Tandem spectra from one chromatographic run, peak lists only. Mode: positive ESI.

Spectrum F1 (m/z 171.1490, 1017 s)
Mass,int
72.045,302
83.086,73
89.072,637
171.150,1000

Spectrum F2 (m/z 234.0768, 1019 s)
Mass,int
112.074,234
128.954,879
144.993,1000
188.152,49
210.842,51
234.078,511

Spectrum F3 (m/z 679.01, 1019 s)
Mass,int
104.993,138
128.954,40
186.996,492
268.999,1000
270.002,42
351.003,82
433.007,234
515.010,289

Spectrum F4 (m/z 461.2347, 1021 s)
Mass,int
320.160,197
379.233,1000
380.237,108
461.236,147

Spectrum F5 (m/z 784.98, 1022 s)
Mass,int
128.954,353
186.996,49
268.999,65
292.960,1000
374.963,311
456.967,334
538.970,321
620.973,382
621.977,30
702.977,295
784.981,259

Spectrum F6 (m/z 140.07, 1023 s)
Mass,int
56.966,15
74.097,514
77.029,11
98.976,151
114.090,80
116.987,173
134.997,131
140.069,1000

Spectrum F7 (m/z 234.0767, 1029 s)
Mass,int
63.998,52
69.962,57
112.074,393
120.119,60
128.954,737
144.993,1000
208.252,78
234.078,789

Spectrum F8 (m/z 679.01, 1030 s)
Mass,int
104.993,161
186.996,489
268.999,1000
270.002,34
351.002,71
433.006,193
515.009,262

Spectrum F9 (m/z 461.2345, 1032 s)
Mass,int
320.158,160
342.140,27
379.233,1000
380.235,100
461.237,170

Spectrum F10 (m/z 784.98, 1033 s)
Mass,int
104.993,55
128.954,840
186.996,27
268.999,56
292.961,1000
374.963,196
456.967,128
538.973,112
620.970,76

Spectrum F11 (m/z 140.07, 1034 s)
Mass,int
56.966,13
67.909,12
74.097,512
75.101,16
98.976,168
114.090,23
116.987,191
134.997,130
140.069,1000

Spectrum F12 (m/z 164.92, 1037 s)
Mass,int
62.983,405
119.020,183
142.035,639
160.046,93
164.920,1000

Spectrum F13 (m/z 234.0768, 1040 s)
Mass,int
112.074,142
122.959,22
128.954,1000
144.993,412
150.826,22
234.077,264

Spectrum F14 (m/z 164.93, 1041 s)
Mass,int
59.015,19
62.983,215
119.019,97
142.035,261
164.932,1000

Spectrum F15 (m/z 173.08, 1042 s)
Mass,int
72.082,31
78.031,19
89.072,20
90.075,27
90.978,43
98.985,50
104.993,49
130.040,164
137.829,26
167.124,22
173.079,1000

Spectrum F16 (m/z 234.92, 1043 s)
Mass,int
128.954,1000
144.993,110

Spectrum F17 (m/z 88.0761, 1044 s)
Mass,int
70.066,319
71.069,8
72.045,47
72.082,101
88.076,1000

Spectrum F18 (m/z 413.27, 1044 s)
Mass,int
85.897,18
128.954,137
168.197,22
271.339,23
272.700,21
301.142,100
413.267,1000

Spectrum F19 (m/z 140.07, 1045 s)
Mass,int
56.966,23
68.998,11
73.910,10
74.097,470
75.101,14
98.976,261
114.090,67
116.986,300
134.997,215
140.069,1000

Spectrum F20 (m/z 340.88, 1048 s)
Mass,int
55.031,25
128.954,1000
165.130,32
218.001,37
234.918,196
309.012,33
340.883,390

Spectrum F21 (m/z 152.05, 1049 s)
Mass,int
52.901,14
58.066,128
59.074,232
108.846,18
152.048,1000

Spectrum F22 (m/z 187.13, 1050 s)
Mass,int
83.086,75
88.022,538
104.993,1000
105.049,21
187.127,551

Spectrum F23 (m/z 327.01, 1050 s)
Mass,int
98.985,1000
128.954,118
144.928,41
174.993,508
250.137,34
251.001,58

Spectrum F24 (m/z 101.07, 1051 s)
Mass,int
55.055,90
59.061,1000
60.045,35
72.082,21
74.061,38
74.097,38
83.087,179
84.090,20
101.072,75

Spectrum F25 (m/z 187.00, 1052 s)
Mass,int
83.086,155
88.022,994
104.993,1000
105.049,23
130.939,42
142.069,34
163.018,90
181.029,102

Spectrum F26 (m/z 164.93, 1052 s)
Mass,int
60.897,25
62.983,193
101.009,25
119.019,139
124.025,53
124.920,25
142.035,457
160.046,62
164.931,1000

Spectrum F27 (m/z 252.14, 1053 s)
Mass,int
58.072,42
62.983,46
98.985,1000
104.108,447
130.875,49
153.994,57

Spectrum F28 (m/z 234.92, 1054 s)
Mass,int
112.074,30
128.954,1000
144.994,118

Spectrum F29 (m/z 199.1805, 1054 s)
Mass,int
69.071,153
74.097,1000
95.061,38
100.076,280
111.118,181
117.103,22
154.135,25
157.975,26
175.986,122
179.129,22
199.181,671

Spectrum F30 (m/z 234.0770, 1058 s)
Mass,int
59.050,55
61.950,52
102.995,57
112.073,63
128.954,1000
138.006,63
144.994,394
192.148,51
212.824,58
234.078,235

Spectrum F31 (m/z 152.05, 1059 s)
Mass,int
58.066,185
59.074,207
69.959,10
81.071,11
89.018,13
100.086,11
117.871,13
126.128,12
134.060,16
152.048,1000

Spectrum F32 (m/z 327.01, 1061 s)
Mass,int
98.985,1000
131.929,28
173.945,29
174.993,472
179.834,27
216.819,25
251.001,172
295.068,27
324.267,27
327.010,32

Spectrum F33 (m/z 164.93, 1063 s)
Mass,int
62.983,142
69.970,37
92.889,33
101.009,41
102.056,48
119.011,40
119.020,226
122.012,33
125.071,34
142.035,633
143.036,39
160.046,87
164.931,1000

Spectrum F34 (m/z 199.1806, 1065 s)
Mass,int
69.071,190
74.097,1000
95.061,28
100.076,268
111.118,177
157.975,38
175.986,136
199.181,631

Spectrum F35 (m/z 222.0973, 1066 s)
Mass,int
74.061,19
85.030,20
98.976,34
120.067,26
140.072,24
146.082,26
158.013,28
158.082,104
163.212,26
164.931,25
176.092,560
186.077,103
222.098,1000

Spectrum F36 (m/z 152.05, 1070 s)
Mass,int
58.066,149
59.074,223
83.912,13
93.070,14
95.075,11
131.145,11
134.061,21
152.048,1000

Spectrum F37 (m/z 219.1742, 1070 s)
Mass,int
62.983,137
144.928,20
175.000,19
203.144,21
219.175,1000

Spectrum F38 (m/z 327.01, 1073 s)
Mass,int
87.969,23
98.985,1000
106.085,25
138.928,24
158.894,27
174.993,413
177.068,27
251.001,121

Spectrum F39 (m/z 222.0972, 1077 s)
Mass,int
74.061,44
103.040,61
116.986,43
120.066,29
143.027,24
149.024,34
158.013,42
158.081,102
176.092,694
186.076,153
198.987,25
222.098,1000

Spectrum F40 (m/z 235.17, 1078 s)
Mass,int
52.921,23
112.036,27
128.954,205
144.994,167
235.170,1000

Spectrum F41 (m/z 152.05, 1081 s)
Mass,int
58.066,160
59.074,194
84.058,11
89.061,15
91.078,10
131.828,12
134.060,17
152.048,1000

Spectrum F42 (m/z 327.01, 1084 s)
Mass,int
98.985,1000
174.993,445
200.871,28
211.065,27
248.832,29
251.001,174

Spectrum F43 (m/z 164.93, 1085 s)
Mass,int
54.056,38
55.062,33
62.983,97
101.009,55
119.019,281
120.072,37
137.030,65
142.035,862
160.046,78
164.931,1000

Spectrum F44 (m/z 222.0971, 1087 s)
Mass,int
74.061,24
98.976,23
103.040,36
120.066,39
132.066,26
136.835,22
158.013,32
158.082,109
176.092,530
186.076,133
198.985,34
201.084,23
222.098,1000

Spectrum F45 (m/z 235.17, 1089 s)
Mass,int
113.095,26
119.927,25
128.954,201
144.993,121
179.107,37
235.170,1000

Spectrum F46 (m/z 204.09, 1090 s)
Mass,int
57.071,71
60.899,27
70.066,32
112.847,28
114.056,157
128.954,33
133.050,31
149.024,1000
158.081,347
162.929,32
180.090,32
204.087,934

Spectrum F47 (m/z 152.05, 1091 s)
Mass,int
57.888,11
58.066,158
59.074,225
62.924,12
89.060,18
109.918,13
134.061,18
142.139,14
152.048,1000

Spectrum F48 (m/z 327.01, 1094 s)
Mass,int
87.919,24
98.985,1000
120.019,25
139.995,27
174.993,413
251.000,126

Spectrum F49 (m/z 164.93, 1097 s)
Mass,int
62.983,101
88.972,42
119.019,344
124.025,65
137.030,64
142.035,947
160.046,185
164.931,1000

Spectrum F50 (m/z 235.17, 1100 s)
Mass,int
57.071,30
72.997,25
88.059,23
112.074,31
128.954,168
144.993,106
235.170,1000

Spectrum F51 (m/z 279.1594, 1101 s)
Mass,int
57.071,105
71.086,30
149.024,1000
167.034,100

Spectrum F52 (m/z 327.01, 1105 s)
Mass,int
61.044,22
68.927,24
98.985,1000
169.866,35
174.992,437
251.001,121

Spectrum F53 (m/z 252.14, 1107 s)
Mass,int
59.050,48
69.035,64
86.066,44
98.985,1000
104.108,596
108.931,50
132.103,47
163.189,57

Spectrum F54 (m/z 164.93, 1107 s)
Mass,int
62.983,237
63.018,39
119.020,293
124.025,59
137.030,60
142.035,947
160.047,58
164.931,1000

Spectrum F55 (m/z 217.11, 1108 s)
Mass,int
111.045,124
155.071,289
173.082,462
198.975,76
217.107,1000

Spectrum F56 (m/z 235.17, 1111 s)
Mass,int
53.048,25
57.071,23
128.954,150
144.994,65
193.117,32
235.170,1000

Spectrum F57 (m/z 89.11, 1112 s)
Mass,int
70.066,815
71.069,96
72.045,550
72.082,1000

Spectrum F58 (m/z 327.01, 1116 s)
Mass,int
76.005,23
98.985,1000
174.993,465
242.740,33
251.000,134

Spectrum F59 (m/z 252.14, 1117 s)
Mass,int
59.050,54
98.985,1000
104.108,516
119.025,49

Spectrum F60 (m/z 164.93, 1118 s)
Mass,int
62.983,180
119.019,242
137.030,88
142.035,777
160.047,218
164.931,1000

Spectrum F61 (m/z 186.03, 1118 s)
Mass,int
73.090,40
79.095,38
83.087,112
88.022,1000
130.939,62
163.019,769
181.029,683
183.783,45

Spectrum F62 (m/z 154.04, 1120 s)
Mass,int
50.049,111
58.066,644
59.074,1000
61.062,127
72.923,132
95.061,237
107.851,156
110.135,129
149.972,367

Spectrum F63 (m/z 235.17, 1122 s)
Mass,int
52.043,29
65.093,30
100.065,27
128.954,245
144.994,136
235.170,1000

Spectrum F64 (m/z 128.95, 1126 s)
Mass,int
55.055,20
62.983,247
83.086,19
128.954,1000

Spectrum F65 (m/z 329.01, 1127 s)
Mass,int
98.985,1000
146.933,26
174.993,282
176.990,144
223.272,31
251.000,38
252.997,95
262.083,26

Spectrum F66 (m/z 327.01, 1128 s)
Mass,int
94.082,26
98.985,1000
101.141,29
101.917,30
161.897,30
174.992,579
251.000,189
292.104,42

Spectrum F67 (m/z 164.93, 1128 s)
Mass,int
62.983,177
115.150,41
119.019,245
137.030,49
142.035,771
160.046,164
164.931,1000

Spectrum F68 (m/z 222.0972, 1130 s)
Mass,int
62.982,18
71.945,16
74.061,37
120.065,29
158.082,81
176.092,576
186.077,102
222.098,1000

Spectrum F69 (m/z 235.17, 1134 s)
Mass,int
88.022,36
128.954,139
144.994,171
179.107,52
235.170,1000

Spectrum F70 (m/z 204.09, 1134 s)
Mass,int
50.053,32
57.071,141
70.066,46
114.056,192
128.954,40
149.024,1000
157.050,49
158.081,325
163.034,39
204.087,909

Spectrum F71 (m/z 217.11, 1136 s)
Mass,int
68.907,43
98.985,65
111.045,123
132.943,62
155.070,536
173.081,433
198.975,66
199.097,64
200.105,79
217.107,1000

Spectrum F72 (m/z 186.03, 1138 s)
Mass,int
53.027,34
55.025,45
77.901,41
83.086,165
88.022,1000
101.051,43
130.939,73
163.018,753
181.029,605

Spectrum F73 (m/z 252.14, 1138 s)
Mass,int
59.050,94
78.932,51
97.887,56
98.985,1000
104.108,655
201.773,55
212.824,60
223.890,51

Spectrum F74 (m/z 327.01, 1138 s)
Mass,int
98.985,1000
127.090,30
174.993,532
180.812,27
251.000,137
314.870,35

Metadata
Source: Geodermatophilaceae_bacterium
Acquired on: Q Exactive
Preparation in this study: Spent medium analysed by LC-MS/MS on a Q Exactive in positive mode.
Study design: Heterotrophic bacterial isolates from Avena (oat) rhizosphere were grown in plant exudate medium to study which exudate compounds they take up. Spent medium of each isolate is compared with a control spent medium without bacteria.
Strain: URHB0062
Method: Q Exactive, positive mode, LC-MS/MS
Material: spent medium
Treatment: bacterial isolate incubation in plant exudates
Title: Avena isolates exudates uptake
